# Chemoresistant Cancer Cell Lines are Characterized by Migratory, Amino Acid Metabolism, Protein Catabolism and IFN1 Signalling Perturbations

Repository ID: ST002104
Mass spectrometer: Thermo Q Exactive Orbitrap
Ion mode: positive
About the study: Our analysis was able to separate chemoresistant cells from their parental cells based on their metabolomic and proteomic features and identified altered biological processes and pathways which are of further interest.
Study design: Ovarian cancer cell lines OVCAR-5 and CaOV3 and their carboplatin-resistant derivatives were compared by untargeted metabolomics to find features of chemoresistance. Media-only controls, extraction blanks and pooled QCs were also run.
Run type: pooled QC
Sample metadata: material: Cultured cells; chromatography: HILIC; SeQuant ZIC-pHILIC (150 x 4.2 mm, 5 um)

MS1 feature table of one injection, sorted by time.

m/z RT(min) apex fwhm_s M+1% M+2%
145.0296 13.27 9.0e5 16 - -
333.5696 13.29 1.4e6 11 - -
688.1127 13.32 1.6e6 15 - -
710.0942 13.32 9.8e5 9 - -
666.1319 13.33 5.6e6 16 28 -
149.0269 13.33 4.1e6 13 - -
951.1477 13.33 9.5e5 16 - -
250.0093 13.35 8.4e5 13 - -
172.0671 13.36 2.3e6 15 - -
210.0173 13.36 1.9e6 12 - -
144.9631 13.39 1.8e6 22 - -
181.0084 13.39 1.3e6 13 - -
351.1581 13.39 8.8e5 18 - -
332.1470 13.41 1.7e6 13 - -
188.1029 13.41 1.4e6 17 - -
117.0660 13.42 2.1e6 17 - -
264.1074 13.42 9.3e5 15 - -
145.0044 13.44 1.4e6 13 - -
203.0214 13.44 8.5e5 6 - -
830.0415 13.44 8.1e5 15 - -
176.0917 13.47 1.6e6 15 - -
252.1074 13.47 9.8e5 11 - -
227.6770 13.47 9.5e5 25 - -
347.0939 13.48 4.3e6 12 14 -
369.0758 13.48 1.5e6 12 - -
272.1340 13.48 1.0e6 13 - -
387.2485 13.50 1.1e6 12 - -
85.0284 13.50 9.5e5 17 - -
405.2000 13.50 8.0e5 11 - -
236.0724 13.51 4.3e6 16 - -
145.0495 13.51 3.7e6 12 - -
236.1501 13.51 1.8e6 16 - -
163.0603 13.51 1.3e6 14 - -
212.0741 13.51 1.3e6 8 - -
304.1003 13.51 9.0e5 13 - -
277.0893 13.53 3.0e6 13 - -
309.0169 13.53 2.9e6 16 - -
225.0345 13.53 2.3e6 18 - -
375.1982 13.53 1.2e6 12 - -
371.0168 13.53 9.3e5 19 - -
